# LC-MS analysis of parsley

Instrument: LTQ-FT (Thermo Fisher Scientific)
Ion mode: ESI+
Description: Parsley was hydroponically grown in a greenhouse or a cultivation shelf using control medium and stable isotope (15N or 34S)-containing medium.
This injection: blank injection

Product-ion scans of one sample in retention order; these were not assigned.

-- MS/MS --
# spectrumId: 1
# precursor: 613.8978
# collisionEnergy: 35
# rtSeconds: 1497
mass,Intensity
359.3965,92
503.9986,41
534.1710,22
567.8079,68
574.1414,60
595.9561,41
600.0220,100

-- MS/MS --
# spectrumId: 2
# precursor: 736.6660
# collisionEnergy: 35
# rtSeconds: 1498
mass,Intensity
414.1986,40
518.3775,100
678.3560,100
700.7869,65
706.6110,70

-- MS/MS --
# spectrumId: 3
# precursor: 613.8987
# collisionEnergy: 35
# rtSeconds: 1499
mass,Intensity
270.1118,38
433.1526,57
518.0247,45
554.9596,72
567.9544,49
571.1219,57
595.5649,100
597.5378,53

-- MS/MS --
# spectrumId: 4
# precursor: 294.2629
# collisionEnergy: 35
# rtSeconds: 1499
mass,Intensity
249.0540,100
276.0658,6

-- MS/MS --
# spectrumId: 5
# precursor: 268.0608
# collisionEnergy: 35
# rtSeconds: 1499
mass,Intensity
95.0224,12
109.1350,8
110.9833,8
136.0488,68
175.1686,9
183.1541,7
206.1682,18
210.9690,6
211.9335,10
225.0083,17
226.8416,100
239.1715,21
239.9264,9
244.7976,19
249.2299,54
250.0662,85
252.0293,33
253.0795,16

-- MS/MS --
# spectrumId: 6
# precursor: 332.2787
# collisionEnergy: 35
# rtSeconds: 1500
mass,Intensity
198.1290,6
217.0473,3
227.1417,3
255.8484,5
272.0506,14
273.2052,15
286.0500,4
287.0671,7
290.8913,26
304.1891,6
313.9053,100
315.0081,4
316.3525,23

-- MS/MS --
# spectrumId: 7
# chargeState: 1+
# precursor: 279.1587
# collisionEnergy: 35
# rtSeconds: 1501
mass,Intensity
149.0077,29
166.9433,5
204.7946,100
236.9059,3
237.9216,6
261.0546,9

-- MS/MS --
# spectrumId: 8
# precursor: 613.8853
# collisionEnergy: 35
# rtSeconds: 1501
mass,Intensity
253.7935,25
555.3998,18
568.3627,61
578.8506,28
595.6741,50
597.2443,100

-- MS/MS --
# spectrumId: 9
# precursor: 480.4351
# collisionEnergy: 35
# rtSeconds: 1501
mass,Intensity
206.9472,67
283.8200,78
371.1755,27
406.9284,64
408.7400,46
424.8467,22
437.0975,30
443.7117,51
448.2331,54
449.9003,96
455.9436,37
463.1555,100

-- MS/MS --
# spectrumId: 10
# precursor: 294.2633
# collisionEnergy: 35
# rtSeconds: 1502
mass,Intensity
173.1068,3
248.9787,100
276.0667,5

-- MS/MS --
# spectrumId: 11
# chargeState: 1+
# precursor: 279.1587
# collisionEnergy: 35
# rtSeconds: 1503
mass,Intensity
149.0043,27
166.9130,3
204.8088,100
237.9399,6
261.1108,5

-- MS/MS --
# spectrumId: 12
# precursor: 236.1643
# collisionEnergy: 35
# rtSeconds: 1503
mass,Intensity
151.0203,9
166.0746,100

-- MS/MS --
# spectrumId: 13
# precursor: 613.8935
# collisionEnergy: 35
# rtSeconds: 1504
mass,Intensity
327.1848,18
356.9188,59
517.0380,25
568.0982,69
571.0472,100
577.4337,13
588.3003,23
595.8724,41
607.6620,15

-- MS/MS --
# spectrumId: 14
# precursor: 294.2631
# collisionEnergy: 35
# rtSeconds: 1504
mass,Intensity
173.0916,5
249.0745,100
253.0113,6
275.9628,5

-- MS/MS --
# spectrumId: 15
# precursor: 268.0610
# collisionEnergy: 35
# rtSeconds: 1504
mass,Intensity
84.9578,5
95.0121,14
127.0490,13
135.9383,44
149.9029,12
163.0297,7
165.0953,8
211.2541,11
211.9410,22
223.0618,10
226.8443,64
232.2494,8
235.8692,18
244.9266,6
250.1394,100
251.1809,32
251.9706,16
253.0964,13

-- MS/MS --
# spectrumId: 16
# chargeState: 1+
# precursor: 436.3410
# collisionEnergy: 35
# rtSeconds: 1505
mass,Intensity
391.1812,100

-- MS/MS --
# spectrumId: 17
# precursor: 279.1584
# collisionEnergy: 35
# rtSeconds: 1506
mass,Intensity
148.9639,22
166.9003,5
204.8340,100
221.1796,4
261.2273,9

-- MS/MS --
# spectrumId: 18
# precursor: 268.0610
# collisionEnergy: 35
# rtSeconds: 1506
mass,Intensity
94.9456,24
111.0963,5
136.0658,56
151.1752,13
169.0986,10
183.0627,13
192.9989,7
212.0336,6
221.0946,10
223.1952,67
226.0702,7
226.9727,100
239.8613,7
249.1571,22
250.1558,96
251.0956,24
251.8949,42
252.9220,23

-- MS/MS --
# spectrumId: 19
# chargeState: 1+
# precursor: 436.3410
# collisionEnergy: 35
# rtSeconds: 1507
mass,Intensity
149.0739,4
378.1982,4
392.2141,100
419.1303,9

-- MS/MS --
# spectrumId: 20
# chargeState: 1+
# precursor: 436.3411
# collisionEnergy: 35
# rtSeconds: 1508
mass,Intensity
390.9752,100

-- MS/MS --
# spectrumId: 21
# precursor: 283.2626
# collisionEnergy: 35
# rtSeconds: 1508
mass,Intensity
80.8951,4
95.0139,22
96.9912,6
107.0201,4
109.0673,15
110.9890,5
120.9590,8
123.0077,5
135.1619,27
137.0409,8
151.0336,12
163.1121,10
169.0798,6
213.1042,5
241.0618,8
265.1728,100
267.0145,11
267.9976,4

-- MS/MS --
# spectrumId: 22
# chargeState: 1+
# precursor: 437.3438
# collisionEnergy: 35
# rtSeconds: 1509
mass,Intensity
391.9696,100

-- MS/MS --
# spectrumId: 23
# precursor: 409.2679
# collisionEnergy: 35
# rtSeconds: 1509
mass,Intensity
125.1342,29
172.0440,12
251.1110,70
349.8344,53
367.9208,100
385.6840,13
391.2000,37
393.0376,47

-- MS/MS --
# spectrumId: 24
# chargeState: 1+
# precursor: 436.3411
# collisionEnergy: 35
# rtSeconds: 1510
mass,Intensity
390.9684,100

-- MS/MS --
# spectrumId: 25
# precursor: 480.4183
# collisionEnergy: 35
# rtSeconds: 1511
mass,Intensity
198.1943,11
224.0562,12
269.0426,26
306.2278,26
405.6861,14
417.0201,18
420.9088,41
433.3693,100
434.0128,7
438.7246,30
442.8564,39
444.5014,32
452.0417,24
454.4489,21
462.2734,18

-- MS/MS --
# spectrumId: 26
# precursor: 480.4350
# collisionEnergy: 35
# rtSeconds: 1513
mass,Intensity
156.0383,37
269.2260,39
306.0565,20
417.0713,27
434.2013,36
435.2014,100
462.0829,81

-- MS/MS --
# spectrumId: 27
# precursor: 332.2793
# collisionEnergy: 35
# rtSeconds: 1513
mass,Intensity
213.0218,5
253.8955,4
261.1580,8
269.1296,10
273.0869,10
286.1512,4
288.0714,8
290.1961,3
291.3431,4
295.9706,10
304.2024,5
313.9759,100
314.7527,18

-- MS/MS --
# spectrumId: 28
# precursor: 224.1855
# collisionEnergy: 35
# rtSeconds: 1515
mass,Intensity
177.9944,4
182.9415,55
200.7975,3
206.1572,6
207.1585,100
208.0385,18

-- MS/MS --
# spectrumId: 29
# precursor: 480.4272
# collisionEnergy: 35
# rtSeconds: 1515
mass,Intensity
251.2636,12
318.9216,8
344.1169,17
380.0410,12
416.1531,20
421.1149,8
434.8354,24
438.7606,26
445.1234,19
450.8735,14
456.4225,12
462.8204,100
464.8165,20

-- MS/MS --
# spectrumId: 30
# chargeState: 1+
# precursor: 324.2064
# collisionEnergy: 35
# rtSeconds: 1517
mass,Intensity
268.1658,100
278.9504,5

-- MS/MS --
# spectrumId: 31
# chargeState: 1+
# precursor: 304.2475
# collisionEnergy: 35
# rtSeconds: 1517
mass,Intensity
172.0978,5
199.1984,16
258.1528,4
259.0912,10
262.9212,27
280.7912,3
286.2796,69
286.9776,100

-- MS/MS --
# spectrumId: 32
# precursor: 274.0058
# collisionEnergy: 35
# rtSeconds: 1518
mass,Intensity
93.9046,11
124.0634,12
146.9746,19
149.1827,56
163.1691,48
177.1961,15
185.1989,14
191.2449,26
199.0756,14
201.1087,19
203.2430,30
213.0984,13
214.9933,26
217.2338,37
228.9895,14
232.9586,69
255.2246,100
256.1077,69

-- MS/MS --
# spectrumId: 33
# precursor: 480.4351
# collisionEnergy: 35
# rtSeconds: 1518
mass,Intensity
280.2269,54
285.3055,27
287.0768,23
290.1163,29
416.0424,30
434.4395,42
435.1920,100
436.9114,24
444.7836,84
452.9331,18
461.4081,52
462.0618,83

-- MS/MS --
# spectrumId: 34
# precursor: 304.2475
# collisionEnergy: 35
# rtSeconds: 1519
mass,Intensity
117.1325,4
176.8562,3
199.0821,11
218.8952,6
226.8387,5
262.2999,6
262.9174,37
266.0882,4
273.1947,4
287.0422,100
292.2547,3

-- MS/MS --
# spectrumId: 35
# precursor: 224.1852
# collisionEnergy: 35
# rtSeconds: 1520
mass,Intensity
165.0747,4
178.0553,6
182.8929,75
200.8638,4
206.0449,6
207.0792,100
208.0974,22

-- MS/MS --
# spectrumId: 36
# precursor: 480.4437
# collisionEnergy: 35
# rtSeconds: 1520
mass,Intensity
266.8609,48
327.7526,92
449.1862,15
449.9560,47
460.0402,57
461.6621,45
463.0551,100

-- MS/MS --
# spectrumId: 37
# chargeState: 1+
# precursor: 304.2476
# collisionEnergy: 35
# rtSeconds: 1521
mass,Intensity
199.0661,11
262.9113,39
285.9247,17
286.7699,100

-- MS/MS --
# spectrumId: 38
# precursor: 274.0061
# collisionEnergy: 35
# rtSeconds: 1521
mass,Intensity
119.1132,23
120.9617,18
123.1517,21
148.9102,16
161.1393,24
163.1153,100
189.1723,75
191.0959,48
198.1971,22
201.2348,76
204.1978,76
217.2655,51
232.8432,60
250.9500,19
255.1148,68
256.0227,74
256.9935,75
258.2973,29

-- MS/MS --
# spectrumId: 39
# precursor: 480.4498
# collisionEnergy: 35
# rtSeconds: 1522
mass,Intensity
279.2453,26
347.0193,44
420.3612,18
421.0524,34
422.9604,60
456.9443,13
461.9262,53
463.0369,100

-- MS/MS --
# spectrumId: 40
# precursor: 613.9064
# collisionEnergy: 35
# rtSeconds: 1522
mass,Intensity
266.9607,67
483.8068,18
508.1779,17
538.1641,37
555.4890,18
576.1251,100
593.7961,14
595.3550,21
596.1811,12
597.3934,19

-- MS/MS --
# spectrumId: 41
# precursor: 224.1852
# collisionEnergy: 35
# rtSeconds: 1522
mass,Intensity
182.9705,58
204.0289,4
206.1596,10
207.0681,100
208.1025,22
209.8958,3

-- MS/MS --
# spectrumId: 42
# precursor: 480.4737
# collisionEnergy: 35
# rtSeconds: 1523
mass,Intensity
184.9520,34
242.0953,13
281.8708,19
289.2133,14
318.3881,21
353.0250,11
384.0294,10
407.0757,21
426.9888,15
451.8575,31
461.3655,23
463.1130,100
464.4259,26

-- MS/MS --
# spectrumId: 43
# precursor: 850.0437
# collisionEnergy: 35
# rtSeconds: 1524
mass,Intensity
782.4909,100

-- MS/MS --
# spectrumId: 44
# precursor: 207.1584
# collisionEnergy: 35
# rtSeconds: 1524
mass,Intensity
88.8868,20
118.9318,3
133.0260,53
144.9193,29
150.9387,100
189.0914,12

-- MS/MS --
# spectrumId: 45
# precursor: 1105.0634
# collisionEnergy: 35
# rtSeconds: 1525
mass,Intensity
1058.8671,100

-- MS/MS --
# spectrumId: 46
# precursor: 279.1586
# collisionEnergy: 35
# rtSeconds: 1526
mass,Intensity
149.0293,31
167.0104,4
204.7558,100
237.8107,10
243.1704,3
260.9713,8

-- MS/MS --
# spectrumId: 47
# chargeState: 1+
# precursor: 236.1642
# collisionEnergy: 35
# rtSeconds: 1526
mass,Intensity
151.0687,8
165.9609,100

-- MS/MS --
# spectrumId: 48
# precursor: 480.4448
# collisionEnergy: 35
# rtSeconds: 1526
mass,Intensity
187.0452,37
372.1407,11
391.8778,100
400.0010,45
406.7400,18
418.4328,52
435.1403,25
439.2916,44
442.4907,44
452.0345,33
461.9527,37
463.1491,28

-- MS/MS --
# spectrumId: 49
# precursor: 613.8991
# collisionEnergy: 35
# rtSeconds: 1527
mass,Intensity
356.1629,12
524.1336,33
567.7245,51
595.7047,100
597.3399,18

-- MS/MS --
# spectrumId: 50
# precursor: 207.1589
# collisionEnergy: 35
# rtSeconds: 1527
mass,Intensity
88.8991,24
101.0028,3
107.0503,4
133.0577,55
145.0637,34
151.0310,100
165.9557,4
189.0936,12
190.8916,3

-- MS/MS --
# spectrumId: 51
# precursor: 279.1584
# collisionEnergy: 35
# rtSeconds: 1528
mass,Intensity
148.8974,28
166.8577,7
204.7886,100
237.8566,6
243.2986,3
261.2077,7

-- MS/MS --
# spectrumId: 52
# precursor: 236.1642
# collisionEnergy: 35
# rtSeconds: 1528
mass,Intensity
151.0685,10
166.0374,100

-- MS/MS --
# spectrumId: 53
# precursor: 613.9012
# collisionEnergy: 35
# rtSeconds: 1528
mass,Intensity
224.0110,18
269.0934,13
567.6898,19
582.9691,100
597.1170,22

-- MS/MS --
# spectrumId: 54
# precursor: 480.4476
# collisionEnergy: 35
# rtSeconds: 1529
mass,Intensity
198.2501,29
305.9386,47
434.2863,30
438.8933,21
452.7190,7
461.9872,100
478.8318,21

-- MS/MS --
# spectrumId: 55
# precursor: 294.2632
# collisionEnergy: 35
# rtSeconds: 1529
mass,Intensity
248.9927,100
252.9005,5
276.0278,5

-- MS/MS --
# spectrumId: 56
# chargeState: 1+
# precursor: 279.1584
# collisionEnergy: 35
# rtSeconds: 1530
mass,Intensity
148.9236,34
166.9003,4
204.9854,100
221.0928,4
237.8437,12
261.3042,10

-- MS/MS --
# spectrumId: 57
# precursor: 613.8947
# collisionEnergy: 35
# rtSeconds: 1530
mass,Intensity
357.2231,24
443.9791,24
509.4524,34
567.8120,30
572.9927,38
578.0369,100
591.0171,14

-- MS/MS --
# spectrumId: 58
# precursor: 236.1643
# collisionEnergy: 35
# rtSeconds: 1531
mass,Intensity
151.0522,9
166.0257,100
221.0527,4

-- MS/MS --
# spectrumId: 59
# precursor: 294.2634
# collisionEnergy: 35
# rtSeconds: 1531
mass,Intensity
249.0045,100
252.8002,4
276.0191,4

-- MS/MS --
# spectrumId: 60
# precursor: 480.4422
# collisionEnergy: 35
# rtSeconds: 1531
mass,Intensity
341.1579,75
385.6659,28
406.9143,27
421.7453,19
424.8289,17
435.7049,22
461.7246,100
465.9850,33

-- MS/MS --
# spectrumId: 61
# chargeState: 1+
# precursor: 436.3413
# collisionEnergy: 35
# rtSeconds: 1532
mass,Intensity
148.9662,6
391.1122,100

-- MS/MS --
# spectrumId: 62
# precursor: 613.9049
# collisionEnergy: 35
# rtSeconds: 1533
mass,Intensity
356.3862,89
508.3156,100
531.7122,80
577.8620,57
597.5629,48

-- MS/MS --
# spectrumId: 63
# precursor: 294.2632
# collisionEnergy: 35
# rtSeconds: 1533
mass,Intensity
249.0051,100
253.0240,4
276.0641,6

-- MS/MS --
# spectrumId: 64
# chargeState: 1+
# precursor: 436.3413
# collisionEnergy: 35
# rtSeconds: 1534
mass,Intensity
335.4122,4
390.9129,9
392.0361,100
395.9855,13

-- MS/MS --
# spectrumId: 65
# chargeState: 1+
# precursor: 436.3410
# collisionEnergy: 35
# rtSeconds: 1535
mass,Intensity
391.0334,100

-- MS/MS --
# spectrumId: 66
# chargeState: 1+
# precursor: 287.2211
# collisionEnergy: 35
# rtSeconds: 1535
mass,Intensity
124.9212,20
160.9828,9
163.0056,11
175.0660,41
177.0499,29
199.1794,15
222.8141,16
224.9365,32
229.2307,17
241.2491,11
244.8030,16
245.8855,15
259.2829,20
269.1375,100
269.9918,51
271.0412,95
272.2691,23
273.0612,18

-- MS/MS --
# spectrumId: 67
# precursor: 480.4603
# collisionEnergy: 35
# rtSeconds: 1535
mass,Intensity
366.8181,15
390.0071,15
407.0191,31
417.8543,11
420.4276,25
432.9131,28
433.7760,35
439.0405,100
461.7825,32
473.3662,34

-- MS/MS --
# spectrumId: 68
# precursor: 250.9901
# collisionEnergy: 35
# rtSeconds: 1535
mass,Intensity
116.9653,4
174.8335,6
180.1437,5
204.9741,5
208.8907,3
209.9886,11
232.9169,100
234.8982,4
235.9537,3

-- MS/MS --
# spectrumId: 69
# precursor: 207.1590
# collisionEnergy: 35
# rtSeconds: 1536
mass,Intensity
88.9076,21
107.0125,3
132.9678,48
145.1025,39
150.9446,100
166.0265,4
189.1989,11
190.8478,3

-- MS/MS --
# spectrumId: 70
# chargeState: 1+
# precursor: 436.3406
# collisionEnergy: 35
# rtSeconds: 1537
mass,Intensity
279.0241,4
390.9117,100

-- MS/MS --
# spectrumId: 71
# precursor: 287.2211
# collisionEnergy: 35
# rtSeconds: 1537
mass,Intensity
111.1132,17
124.9892,10
149.0031,8
163.1551,6
174.8513,41
183.2035,8
189.1417,6
199.2334,11
213.2243,13
223.1275,14
225.0267,27
231.1634,10
239.0167,12
245.9055,13
269.2489,100
270.2743,30
270.9517,43
271.8647,29

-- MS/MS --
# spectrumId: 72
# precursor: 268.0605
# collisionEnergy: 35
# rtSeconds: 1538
mass,Intensity
80.9071,4
99.0922,5
108.8729,11
111.0656,4
136.0176,5
166.9605,5
207.1592,4
209.2331,3
212.1516,8
223.1247,17
226.9874,25
236.2367,9
249.8560,100
251.0774,18
251.9704,4
253.0903,4

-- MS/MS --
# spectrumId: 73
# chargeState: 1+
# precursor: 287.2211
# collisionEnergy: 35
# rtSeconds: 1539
mass,Intensity
110.9869,12
122.9696,15
175.0426,34
177.1906,12
187.0187,18
197.2193,11
199.0114,16
222.9734,15
225.0995,47
231.1970,21
241.2364,18
243.1836,13
244.9564,12
246.1432,14
269.1303,100
270.1698,29
270.9985,66
271.9712,19

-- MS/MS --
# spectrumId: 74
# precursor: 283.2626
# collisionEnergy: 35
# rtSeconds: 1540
mass,Intensity
93.0427,4
95.0013,19
96.9377,5
109.0592,11
120.9719,8
135.0971,22
137.1569,6
149.1708,15
151.1087,5
163.1052,7
171.1364,4
191.1922,11
213.1490,6
237.0363,8
241.2992,13
247.2593,49
265.2912,100
266.9893,11
